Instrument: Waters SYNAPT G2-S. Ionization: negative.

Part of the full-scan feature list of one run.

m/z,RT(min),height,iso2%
213.022,6.62,6.3e2,-
319.029,6.62,5.8e2,-
283.192,6.62,5.6e2,-
216.910,6.62,4.4e2,-
339.056,6.62,3.7e2,-
320.035,6.62,2.4e2,-
225.113,6.64,3.3e3,-
346.170,6.64,1.8e3,-
269.140,6.64,1.7e3,-
269.176,6.64,1.2e3,-
266.140,6.64,1.2e3,-
425.183,6.64,1.0e3,-
265.111,6.64,7.1e2,-
251.130,6.64,6.8e2,-
447.228,6.64,4.5e2,-
423.206,6.64,3.9e2,-
381.192,6.64,3.6e2,-
314.106,6.64,3.1e2,-
373.261,6.64,3.0e2,-
367.014,6.64,2.8e2,-
270.172,6.66,3.3e3,-
513.142,6.66,1.6e3,-
257.176,6.66,7.8e2,-
362.072,6.66,7.3e2,-
497.078,6.66,7.1e2,-
358.134,6.66,7.0e2,-
521.169,6.66,5.0e2,-
288.128,6.67,4.0e3,-
157.123,6.67,1.8e3,-
297.172,6.67,1.1e3,-
271.156,6.67,1.1e3,-
377.156,6.67,6.8e2,-
417.211,6.67,6.4e2,-
285.171,6.67,6.0e2,-
450.182,6.67,4.9e2,-
317.034,6.67,4.2e2,-
469.206,6.67,3.7e2,-
269.103,6.67,3.6e2,-
271.060,6.67,3.0e2,-
281.140,6.69,1.2e3,-
209.118,6.69,6.9e2,-
127.113,6.69,5.3e2,-
259.029,6.69,4.4e2,-
152.011,6.69,3.9e2,-
207.994,6.69,3.1e2,-
299.186,6.69,2.9e2,-
292.118,6.69,2.9e2,-
275.006,6.71,3.6e3,-
283.119,6.71,2.4e3,-
539.324,6.71,2.0e3,-
238.108,6.71,1.9e3,-
267.161,6.71,1.0e3,-
345.154,6.71,9.4e2,-
404.175,6.71,8.9e2,-
439.196,6.71,8.4e2,-
472.983,6.71,5.2e2,-
277.002,6.71,5.2e2,-
253.182,6.71,3.7e2,-
509.241,6.71,3.5e2,-
350.166,6.71,3.3e2,-
229.144,6.71,2.6e2,-
215.003,6.71,2.6e2,-
427.199,6.72,3.5e3,-
375.017,6.72,2.1e3,-
327.109,6.72,1.3e3,-
265.144,6.72,1.1e3,-
116.929,6.72,5.2e2,-
407.170,6.72,4.6e2,-
451.195,6.72,4.1e2,-
390.990,6.72,3.8e2,-
392.994,6.72,3.2e2,-
421.163,6.72,3.1e2,-
527.038,6.72,2.7e2,-
241.144,6.74,1.0e3,-
385.088,6.74,6.8e2,-
260.989,6.74,4.7e2,-
249.084,6.74,3.0e2,-
333.154,6.74,2.8e2,-
307.162,6.74,2.6e2,-
397.060,6.76,1.0e3,-
294.172,6.76,7.4e2,-
955.998,6.76,6.6e2,-
284.123,6.76,5.2e2,-
415.099,6.76,4.4e2,-
527.091,6.76,2.7e2,-
268.156,6.78,2.9e3,-
842.897,6.78,1.2e3,-
237.151,6.78,1.1e3,-
279.125,6.78,5.0e2,-
307.119,6.78,4.6e2,-
436.074,6.78,4.5e2,-
384.111,6.78,3.4e2,-
461.146,6.80,3.6e3,-
299.096,6.80,1.6e3,-
363.149,6.80,1.4e3,-
367.141,6.80,1.3e3,-
409.187,6.80,8.2e2,-
371.208,6.80,4.5e2,-
383.044,6.80,3.8e2,-
497.241,6.80,2.8e2,-
315.139,6.80,2.6e2,-
429.179,6.82,2.4e3,-
270.172,6.82,2.0e3,-
525.036,6.82,1.6e3,-
359.093,6.82,1.6e3,-
248.130,6.82,1.3e3,-
535.123,6.82,6.3e2,-
241.018,6.82,5.8e2,-
509.278,6.82,4.3e2,-
402.159,6.82,4.0e2,-
602.229,6.82,3.7e2,-
955.472,6.82,2.9e2,-
415.235,6.84,4.0e3,-
429.214,6.84,3.1e3,-
258.992,6.84,2.1e3,-
341.161,6.84,2.1e3,-
328.123,6.84,1.7e3,-
215.129,6.84,1.6e3,-
227.165,6.84,1.4e3,-
329.235,6.84,9.6e2,-
362.149,6.84,8.8e2,-
377.177,6.84,8.0e2,-
364.184,6.84,3.9e2,-
351.109,6.84,3.1e2,-
323.148,6.84,2.7e2,-
296.188,6.86,2.8e3,-
361.153,6.86,1.6e3,-
330.140,6.86,1.6e3,-
454.155,6.86,1.2e3,-
417.215,6.86,1.1e3,-
162.023,6.86,9.8e2,-
554.107,6.86,8.6e2,-
276.127,6.86,5.5e2,-
367.177,6.86,4.8e2,-
575.086,6.86,3.9e2,-
229.145,6.87,2.6e3,-
955.458,6.87,1.9e3,13
269.176,6.87,1.6e3,-
356.155,6.87,4.7e2,-
441.210,6.87,3.8e2,-
158.091,6.87,2.7e2,-
201.113,6.89,1.3e3,-
407.282,6.89,1.3e3,-
264.124,6.89,9.2e2,-
500.228,6.89,5.9e2,-
453.285,6.89,5.6e2,-
236.129,6.89,4.6e2,-
449.222,6.89,3.8e2,-
293.104,6.89,3.6e2,-
378.008,6.89,3.4e2,-
388.181,6.89,3.3e2,-
169.123,6.89,3.3e2,-
265.148,6.89,2.6e2,-
228.161,6.91,3.9e3,-
331.178,6.91,1.4e3,-
300.126,6.91,1.2e3,-
376.998,6.91,9.0e2,-
130.087,6.91,6.2e2,-
301.156,6.91,5.0e2,-
473.147,6.91,4.0e2,-
427.232,6.91,3.5e2,-
850.396,6.91,3.4e2,-
383.208,6.91,2.7e2,-
157.087,6.92,2.3e3,-
267.067,6.92,1.4e3,-
283.156,6.92,1.1e3,-
381.195,6.92,5.0e2,-
365.163,6.92,4.2e2,-
269.158,6.92,3.8e2,-
225.075,6.92,2.7e2,-
317.072,6.92,2.6e2,-
553.104,6.94,2.7e3,-
431.230,6.94,2.3e3,-
266.141,6.94,2.1e3,-
262.145,6.94,1.9e3,-
271.155,6.94,1.8e3,-
347.166,6.94,1.5e3,-
301.083,6.94,1.2e3,-
369.156,6.94,9.9e2,-
443.231,6.94,8.8e2,-
307.067,6.94,5.0e2,-
293.138,6.94,3.4e2,-
360.188,6.94,3.3e2,-
555.102,6.94,3.2e2,-
259.996,6.94,3.1e2,-
281.176,6.94,3.0e2,-
313.076,6.94,2.8e2,-
297.041,6.94,2.8e2,-
275.006,6.96,3.0e3,-
310.167,6.96,6.7e2,-
211.098,6.96,5.8e2,-
211.133,6.96,5.2e2,-
291.037,6.96,3.4e2,-
257.011,6.96,3.3e2,-
377.074,6.96,2.9e2,-
343.085,6.96,2.8e2,-
338.038,6.96,2.7e2,-
359.187,6.96,2.5e2,-
349.203,6.99,6.9e2,-
364.022,6.99,5.6e2,-
417.302,6.99,3.3e2,-
265.107,6.99,2.9e2,-
351.055,6.99,2.7e2,-
228.010,6.99,2.5e2,-
277.021,7.00,1.8e3,-
427.071,7.00,1.7e3,-
289.022,7.00,1.1e3,-
385.224,7.00,8.0e2,-
395.139,7.00,4.0e2,-
200.994,7.00,2.9e2,-
197.064,7.00,2.8e2,-
413.175,7.00,2.5e2,-
361.003,7.02,1.7e3,-
473.137,7.02,1.4e3,-
231.033,7.02,1.3e3,-
268.119,7.02,9.0e2,-
387.205,7.02,6.8e2,-
281.046,7.02,4.4e2,-
381.029,7.02,3.1e2,-
363.018,7.04,2.4e3,-
301.166,7.04,1.2e3,-
323.152,7.04,5.1e2,-
397.060,7.04,4.8e2,-
277.001,7.04,3.1e2,-
349.039,7.06,9.8e2,-
285.170,7.06,9.2e2,-
283.062,7.06,6.0e2,-
353.197,7.06,4.5e2,-
361.169,7.06,4.0e2,-
151.076,7.06,3.3e2,-
257.014,7.06,2.5e2,-
499.221,7.06,2.5e2,-
370.170,7.06,2.4e2,-
306.133,7.07,1.6e3,-
338.162,7.07,1.4e3,-
223.170,7.07,1.2e3,-
262.108,7.07,1.1e3,-
288.001,7.07,8.2e2,-
227.129,7.07,6.1e2,-
283.119,7.07,5.5e2,-
361.152,7.07,3.8e2,-
391.013,7.07,3.5e2,-
278.025,7.07,2.7e2,-
328.123,7.09,2.2e3,-
290.143,7.09,1.9e3,-
256.156,7.09,1.2e3,-
254.997,7.09,8.5e2,-
251.096,7.09,7.5e2,-
955.462,7.09,6.9e2,-
367.013,7.09,4.7e2,-
527.036,7.09,3.0e2,-
549.236,7.11,1.1e3,-
411.979,7.11,8.9e2,-
291.073,7.11,5.4e2,-
514.286,7.11,4.2e2,-
890.451,7.11,3.4e2,-
314.107,7.11,2.6e2,-
195.046,7.11,2.5e2,-
393.192,7.12,4.0e3,-
252.043,7.12,1.3e3,-
175.040,7.12,3.8e2,-
270.171,7.14,4.1e3,-
267.067,7.14,3.5e3,-
250.145,7.14,3.4e3,-
350.168,7.14,1.1e3,-
268.157,7.14,5.6e2,-
116.035,7.14,5.5e2,-
314.053,7.14,5.1e2,-
338.158,7.14,4.8e2,-
253.180,7.14,3.2e2,-
295.155,7.17,2.6e3,-
377.035,7.17,1.3e3,-
411.204,7.17,8.2e2,-
362.983,7.17,3.3e2,-
195.139,7.19,2.0e3,-
326.162,7.19,1.9e3,-
315.182,7.19,1.5e3,-
478.213,7.19,8.3e2,-
383.027,7.19,6.5e2,-
501.323,7.19,6.3e2,-
215.039,7.19,6.2e2,-
295.119,7.19,4.6e2,-
275.128,7.19,3.1e2,-
588.214,7.19,2.8e2,-
337.166,7.19,2.7e2,-
394.032,7.19,2.5e2,-
285.041,7.20,3.2e3,-
225.150,7.20,3.0e3,-
342.139,7.20,1.9e3,-
1132.566,7.20,9.3e2,-
337.130,7.20,5.0e2,-
321.132,7.20,4.4e2,-
263.129,7.20,4.3e2,-
515.075,7.20,4.1e2,-
368.154,7.20,2.5e2,-
349.166,7.22,2.6e3,-
513.072,7.22,2.4e3,-
407.009,7.22,1.7e3,-
207.069,7.22,1.5e3,-
294.172,7.22,1.5e3,-
309.134,7.22,1.4e3,-
353.124,7.22,1.1e3,-
425.182,7.22,1.1e3,-
405.266,7.22,1.1e3,-
345.193,7.22,5.4e2,-
535.054,7.22,4.5e2,-
415.234,7.22,3.6e2,-
283.025,7.22,3.3e2,-
380.975,7.24,3.6e3,8
243.160,7.24,2.5e3,-
344.154,7.24,2.0e3,-
333.192,7.24,1.2e3,-
174.956,7.24,1.1e3,-
284.033,7.24,7.3e2,-
366.997,7.24,6.2e2,-
292.155,7.24,4.8e2,-
357.191,7.24,4.2e2,-
302.144,7.24,3.7e2,-
407.173,7.24,3.1e2,-
413.040,7.24,3.0e2,-
301.018,7.26,8.0e2,-
376.998,7.26,5.5e2,-
180.912,7.26,4.5e2,-
240.161,7.27,3.8e3,-
299.056,7.27,2.6e3,-
228.161,7.27,2.2e3,-
297.148,7.27,9.6e2,-
481.177,7.27,5.5e2,-
178.051,7.27,4.6e2,-
393.157,7.27,3.6e2,-
209.155,7.27,3.5e2,-
343.072,7.27,3.3e2,-
388.180,7.27,2.7e2,-
369.192,7.29,1.5e3,-
226.145,7.31,4.3e3,-
481.172,7.31,1.8e3,-
290.143,7.31,1.1e3,-
175.025,7.31,7.8e2,-
365.196,7.31,7.2e2,-
296.186,7.31,6.9e2,-
223.170,7.31,6.6e2,-
193.090,7.31,4.7e2,-
541.030,7.31,3.4e2,-
252.160,7.32,2.1e3,-
349.039,7.32,1.1e3,-
279.160,7.32,5.2e2,-
433.239,7.32,3.3e2,-
436.107,7.32,2.5e2,-
359.162,7.32,2.4e2,-
514.075,7.35,7.0e2,-
392.993,7.35,6.3e2,-
329.107,7.35,6.3e2,-
395.205,7.35,3.2e2,-
365.200,7.35,3.1e2,-
314.108,7.35,3.0e2,-
281.140,7.35,3.0e2,-
313.112,7.37,5.1e2,-
363.182,7.39,2.8e3,-
264.125,7.39,9.9e2,-
358.134,7.39,5.9e2,-
456.174,7.39,2.9e2,-
191.019,7.39,2.9e2,-
259.995,7.39,2.6e2,-
309.102,7.40,3.0e3,-
183.139,7.40,1.4e3,-
473.134,7.40,1.1e3,-
311.186,7.40,1.0e3,-
809.398,7.40,9.7e2,-
113.024,7.40,8.1e2,-
377.197,7.40,7.1e2,-
343.050,7.40,5.8e2,-
275.095,7.40,5.7e2,-
365.034,7.42,3.4e3,6
183.102,7.42,2.6e3,-
285.077,7.42,9.9e2,-
283.061,7.42,9.2e2,-
507.184,7.42,6.9e2,-
447.238,7.42,5.2e2,-
525.248,7.44,2.1e3,-
193.087,7.44,9.7e2,-
359.063,7.44,7.8e2,-
233.118,7.44,7.7e2,-
319.117,7.44,7.5e2,-
184.099,7.44,3.7e2,-
395.008,7.44,2.7e2,-
263.004,7.44,2.5e2,-
326.143,7.46,3.4e2,-
954.444,7.46,3.3e2,-
386.166,7.46,3.2e2,-
515.071,7.46,2.5e2,-
232.976,7.47,5.3e2,-
311.150,7.47,3.3e2,-
207.138,7.47,3.2e2,-
362.165,7.47,3.1e2,-
361.166,7.49,7.5e2,-
343.141,7.49,2.8e2,-
293.175,7.49,2.7e2,-
236.096,7.51,1.3e3,-
611.142,7.51,3.5e2,-
499.222,7.51,3.0e2,-
